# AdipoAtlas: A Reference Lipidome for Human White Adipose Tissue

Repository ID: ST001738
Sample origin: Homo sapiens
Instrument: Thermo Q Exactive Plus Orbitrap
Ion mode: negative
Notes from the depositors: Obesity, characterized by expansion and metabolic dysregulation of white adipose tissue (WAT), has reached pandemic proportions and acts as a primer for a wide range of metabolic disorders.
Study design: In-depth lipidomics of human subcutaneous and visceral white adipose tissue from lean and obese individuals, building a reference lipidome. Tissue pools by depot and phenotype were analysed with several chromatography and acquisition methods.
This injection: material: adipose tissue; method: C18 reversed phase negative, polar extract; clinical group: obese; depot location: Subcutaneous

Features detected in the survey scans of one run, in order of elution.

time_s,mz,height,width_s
1152,806.592,3.4e5,19
1152,871.615,2.3e5,15
1152,969.585,6.9e4,22
1152,609.557,6.4e4,10
1152,873.622,3.7e4,14
1153,115.021,6.9e4,44
1153,239.059,5.0e4,9
1153,852.657,3.5e4,9
1154,313.078,4.2e4,8
1155,900.594,3.9e5,22
1155,752.560,1.6e5,11
1155,835.616,6.8e4,16
1155,874.579,6.8e4,21
1155,808.598,5.0e4,13
1155,822.578,4.7e4,16
1157,902.601,6.0e4,20
1157,1249.814,3.5e4,8
1157,829.644,1.1e6,19
1157,744.555,6.1e5,11
1157,968.582,1.4e5,23
1157,800.626,7.1e4,10
1157,813.546,4.2e4,13
1157,612.557,3.9e4,10
1160,698.513,4.1e4,10
1161,897.631,2.0e5,18
1161,812.542,1.0e5,11
1161,965.618,7.8e4,23
1161,1036.569,5.6e4,26
1161,880.529,4.4e4,12
1161,801.629,4.1e4,10
1162,160.976,9.9e4,6
1164,256.955,5.5e4,46
1165,826.641,5.6e4,9
1166,105.017,7.1e4,44
1167,134.866,3.2e5,15
1168,160.976,1.2e5,5
1168,1033.606,4.4e4,22
1171,134.865,1.2e6,23
1171,624.557,1.4e5,9
1172,451.291,5.5e4,29
1172,846.563,3.6e4,11
1173,158.978,9.4e5,58
1173,778.575,1.8e5,11
1176,655.507,1.0e5,9
1176,875.686,4.5e4,16
1177,160.976,1.5e5,25
1177,650.573,7.6e4,10
1177,658.518,5.9e4,11
1177,156.981,3.6e4,19
1178,648.594,4.9e4,12
1178,629.492,7.0e4,10
1178,363.942,4.1e4,37
1179,139.007,3.0e5,489
1179,639.520,8.0e4,10
1179,668.546,4.2e4,9
1179,134.865,1.2e6,5
1179,158.978,1.1e6,13
1179,115.921,4.8e5,28
1179,709.543,1.5e5,15
1179,766.539,8.0e4,8
1179,665.536,7.7e4,9
1179,116.921,6.4e4,25
1179,708.547,4.2e4,11
1179,265.148,3.8e4,12
1180,683.527,3.4e5,14
1180,100.933,2.8e5,30
1180,527.447,2.1e5,8
1180,304.914,9.4e4,56
1180,293.176,9.2e4,18
1180,682.531,9.2e4,15
1180,1178.778,9.0e4,9
1180,596.562,8.3e4,8
1180,676.588,8.2e4,11
1180,159.975,7.8e4,23
1180,440.889,7.6e4,40
1180,712.553,7.5e4,12
1180,984.706,5.0e4,9
1180,402.885,4.4e4,42
1180,288.936,6.3e4,45
1180,372.901,5.8e4,39
1183,158.975,6.1e5,13
1183,378.918,6.0e5,40
1183,452.923,5.6e5,36
1183,446.906,3.6e5,39
1183,612.549,2.1e5,10
1183,639.568,7.5e4,10
1183,674.609,6.3e4,18
1183,657.513,6.0e4,13
1183,498.916,5.0e4,24
1183,101.934,3.8e4,21
1183,384.875,3.6e4,28
1183,322.904,9.2e4,40
1184,566.903,4.2e4,20
1184,210.884,3.6e4,17
1184,514.893,2.8e5,36
1184,100.905,1.6e5,316
1184,100.904,1.1e5,294
1184,650.868,9.1e4,26
1184,308.916,7.9e4,42
1184,430.928,7.6e4,39
1184,240.929,7.6e4,32
1184,468.896,6.3e4,24
1184,453.926,4.9e4,29
1184,536.884,4.9e4,26
1184,376.903,4.7e4,27
1184,718.855,4.6e4,25
1184,805.644,3.9e4,12
1184,316.887,3.8e4,39
1185,588.897,1.8e5,24
1185,424.911,4.0e4,38
1185,385.939,4.8e4,38
1186,458.879,4.4e4,34
1186,119.947,3.8e4,21
1187,306.919,2.4e5,40
1187,582.881,1.7e5,28
1187,1263.830,7.6e4,10
1187,390.892,6.1e4,37
1187,333.938,5.2e4,24
1187,886.634,4.6e4,16
1187,504.864,4.6e4,24
1187,572.851,3.7e4,24
1187,520.910,3.1e5,27
1187,624.585,1.3e5,10
1187,374.906,1.3e5,26
1187,656.885,7.5e4,24
1187,508.876,6.1e4,40
1187,300.902,5.7e4,28
1187,576.864,5.4e4,19
1187,400.909,4.8e4,42
1187,953.618,4.0e4,11
1187,724.872,3.8e4,7
1187,444.891,3.7e4,26
1188,436.877,6.2e4,22
1189,644.851,3.5e4,26
1192,817.644,4.3e5,12
1192,664.589,4.0e5,10
1192,796.547,1.4e5,10
1192,885.631,9.0e4,16
1192,778.576,7.6e4,10
1192,932.522,4.0e4,11
1192,742.539,3.6e4,9
1192,884.600,3.5e4,16
1193,844.663,2.6e5,16
1193,864.535,6.2e4,13
1193,239.060,4.1e4,11
1193,728.560,7.1e5,12
1193,1152.762,1.8e5,8
1193,654.560,1.1e5,9
1193,1016.725,9.3e4,8
1193,1220.749,4.7e4,10
1194,666.595,4.4e4,9
1196,160.976,1.3e5,7
1196,912.650,6.4e4,17
1197,644.597,4.1e4,11
1198,134.865,1.0e6,3
1198,680.575,7.6e5,9
1198,843.659,5.5e5,16
1198,707.594,2.4e5,10
1198,816.612,1.4e5,18
1198,911.647,1.3e5,15
1198,758.591,8.6e4,10
1198,510.881,8.5e4,22
1198,716.600,8.0e4,9
1198,979.634,6.0e4,17
1198,578.869,5.3e4,25
1198,352.912,3.9e4,24
1198,805.583,3.5e4,10
1199,442.894,1.1e5,25
1199,170.944,4.8e4,40
1200,134.865,1.0e6,9
1202,158.978,8.7e5,18
1203,160.976,1.3e5,7
1203,628.544,1.1e5,10
1204,134.865,8.5e5,7
1206,638.573,8.2e5,9
1206,990.709,6.8e4,10
1206,629.547,4.5e4,9
1208,690.585,3.9e4,9
1208,925.663,5.8e5,16
1208,993.650,2.6e5,16
1208,1061.637,1.1e5,17
1208,987.633,4.2e4,14
1208,915.634,4.1e4,17
1208,991.713,3.8e4,10
1208,792.613,3.7e4,19
1209,968.711,7.8e4,10
1209,847.646,6.7e4,16
1209,1129.624,6.6e4,18
1209,654.560,2.6e5,11
1211,855.676,7.8e4,10
1211,700.528,5.8e4,11
1211,667.598,3.6e4,9
1213,854.672,1.4e5,10
1213,750.544,1.2e5,11
1213,797.651,5.5e4,19
1213,732.576,5.3e4,11
1213,657.560,4.5e4,9
1213,134.865,8.7e5,10
1216,160.976,1.3e5,10
1217,636.594,8.6e4,9
1218,115.021,7.5e4,46
1220,1036.625,5.8e4,20
1220,771.635,5.6e4,16
1221,710.630,4.3e4,10
1221,899.647,5.4e5,18
1221,967.634,2.1e5,20
1221,821.631,6.3e4,17
1221,889.618,3.5e4,17
1224,818.628,5.5e4,27
1224,1103.609,5.0e4,25
1224,134.865,8.1e5,8
1224,678.604,2.5e5,10
1224,968.637,1.2e5,18
1224,961.617,4.0e4,14
1225,834.669,7.4e4,18
1225,896.644,5.9e4,11
1225,872.695,5.5e4,17
1225,1166.778,3.9e4,10
1225,1171.596,3.6e4,17
1225,1035.621,9.8e4,21
1226,828.657,3.1e5,10
1227,134.865,7.7e5,5
1227,160.976,1.3e5,11
1227,704.620,1.2e5,10
1229,160.976,1.4e5,3
1230,134.865,8.5e5,3
1230,705.623,6.2e4,10
1231,239.060,5.1e4,8
1237,160.976,1.5e5,6
1237,134.865,9.7e5,7
1238,652.589,2.3e5,11
1238,693.614,4.9e4,8
1238,642.560,4.7e4,10
1238,668.593,4.1e4,11
1238,134.866,3.6e5,5
1239,134.865,1.1e6,3
1240,676.625,1.2e6,11
1240,666.596,1.7e5,11
1240,744.555,4.6e4,11
1240,696.598,4.2e4,10
1240,671.575,3.9e4,9
1240,160.976,1.5e5,4
1241,116.928,7.0e4,261
1242,678.604,1.2e6,10
1242,695.594,9.6e4,9
1243,668.575,2.8e5,9
1243,871.691,8.7e4,34
1243,860.695,4.0e4,12
1243,160.976,1.6e5,4
1243,711.558,8.0e4,9
1243,1092.769,4.2e4,18
1245,160.976,1.5e5,4
1246,667.599,9.4e4,20
1247,641.584,1.0e5,9
1247,642.577,7.1e4,9
1248,134.865,1.2e6,12
1248,624.593,4.6e4,10
1248,640.580,2.4e5,9
1248,668.604,4.8e4,8
1249,160.976,1.4e5,3
1250,191.946,5.1e4,166
1252,833.675,5.9e4,13
1254,693.623,9.5e5,10
1254,682.591,4.8e5,10
1254,842.672,1.0e5,10
1254,710.613,7.9e4,10
1255,134.865,1.0e6,5
1255,1180.793,1.2e5,10
1255,756.591,4.6e4,12
1256,684.586,1.1e5,11
1256,760.607,5.1e4,8
1256,718.616,4.7e4,9
1256,915.669,3.7e4,16
1258,845.675,9.2e5,17
1258,913.663,2.6e5,16
1258,160.976,1.6e5,8
1258,1106.784,1.2e5,10
1258,982.653,6.2e4,16
1258,718.635,4.6e4,9
1261,134.865,1.1e6,6
1261,160.976,1.4e5,3
1262,981.650,1.1e5,19
1262,1107.788,7.2e4,11
1262,1049.637,6.2e4,19
1262,1018.740,5.5e4,9
1262,1117.624,4.2e4,18
1264,160.976,1.5e5,4
1264,1019.744,3.8e4,10
1264,1047.759,3.7e4,19
1267,134.865,1.1e6,8
1267,658.571,9.8e4,10
1267,734.592,3.5e4,10
1268,160.976,1.5e5,4
1269,656.575,3.6e5,11
1269,706.635,1.1e5,10
1269,684.599,7.7e4,10
1269,646.612,3.6e4,7
1270,136.862,2.1e5,262
1271,136.863,6.8e5,257
1271,682.591,6.2e5,11
1271,709.610,2.2e5,11
1271,718.616,5.4e4,11
1271,792.860,5.0e4,19
1271,806.597,4.9e4,10
1271,248.900,3.5e4,99
1271,134.865,1.1e6,4
1271,760.607,5.4e4,11
1271,707.639,5.0e4,9
1274,424.911,4.4e4,56
1274,384.875,3.7e4,55
1275,134.865,1.1e6,6
1275,112.988,4.6e4,4
1275,576.864,6.5e4,47
1275,492.899,4.6e4,105
1276,396.891,4.1e4,127
1277,452.862,3.8e4,50
1279,440.889,7.7e4,129
1279,160.976,1.7e5,12
1280,134.865,1.1e6,10
1280,664.625,3.3e5,10
1280,654.596,6.1e4,10
1282,856.688,1.8e5,9
1282,924.676,5.0e4,8
1282,846.659,4.4e4,11
1284,133.012,4.4e4,61
1285,112.987,8.3e4,6
1285,132.870,3.9e4,5
1287,160.976,1.8e5,6
1289,799.667,3.8e4,15
1290,160.976,1.7e5,4
1291,158.978,1.1e6,123
1291,927.678,3.7e5,17
1291,995.665,1.7e5,16
1291,1131.640,6.2e4,18
1291,668.620,5.5e4,10
1291,849.662,4.6e4,15
1291,1120.800,4.0e4,12
1291,712.646,3.8e4,8
1291,917.649,3.7e4,12
1291,134.866,9.8e5,6
1291,1063.653,1.1e5,17
1291,1061.774,5.2e4,12
1292,134.865,1.0e6,6
1293,970.756,8.4e4,13
1294,160.976,1.7e5,3
1296,680.620,7.3e5,11
1296,682.626,8.3e4,9
1296,256.955,6.4e4,338
1297,138.860,1.3e5,245
1298,681.623,3.1e5,11
1298,670.591,1.7e5,11
1298,697.610,1.0e5,10
1298,707.639,5.3e4,11
1298,696.606,3.7e4,8
1298,263.877,9.4e4,208
1301,706.635,1.1e5,11
1304,232.915,8.6e4,174
1304,670.608,3.9e4,9
1305,680.647,6.5e4,10
1305,695.629,5.5e4,9
1305,652.625,4.1e4,10
1305,160.976,1.7e5,20
1307,134.865,1.1e6,15
1307,678.640,6.6e5,10
1307,668.612,1.7e5,8
1307,311.934,4.5e4,131
1308,134.865,1.1e6,10
1309,692.656,3.7e4,8
1310,244.888,3.7e4,175
1313,873.706,5.7e4,33
1314,1076.793,4.3e4,11
1314,508.876,7.2e4,139
1316,300.902,9.1e4,181
1316,1075.790,7.1e4,18
1320,134.865,1.1e6,5
1320,711.625,1.6e5,10
1320,560.886,4.0e4,81
1320,695.639,5.5e5,10
1320,684.606,3.7e5,10
1320,984.771,1.2e5,17
1321,216.937,5.4e4,92
1323,694.635,1.2e6,10
1323,530.867,5.0e4,105
1323,160.976,1.7e5,18
1324,720.651,4.0e4,10
1325,394.892,3.6e4,158
1325,506.861,3.9e4,102
1326,598.854,5.4e4,33
1328,644.851,5.5e4,59
1328,134.865,1.1e6,7
1330,226.963,4.3e4,61
1330,312.875,3.7e4,105
1331,158.978,1.1e6,10
1331,216.937,5.2e4,7
1331,134.865,1.1e6,6
1334,265.875,5.2e4,181
1336,462.880,3.8e4,157
1336,395.908,3.5e4,43
1337,368.889,1.4e5,178
1341,999.791,1.0e5,10
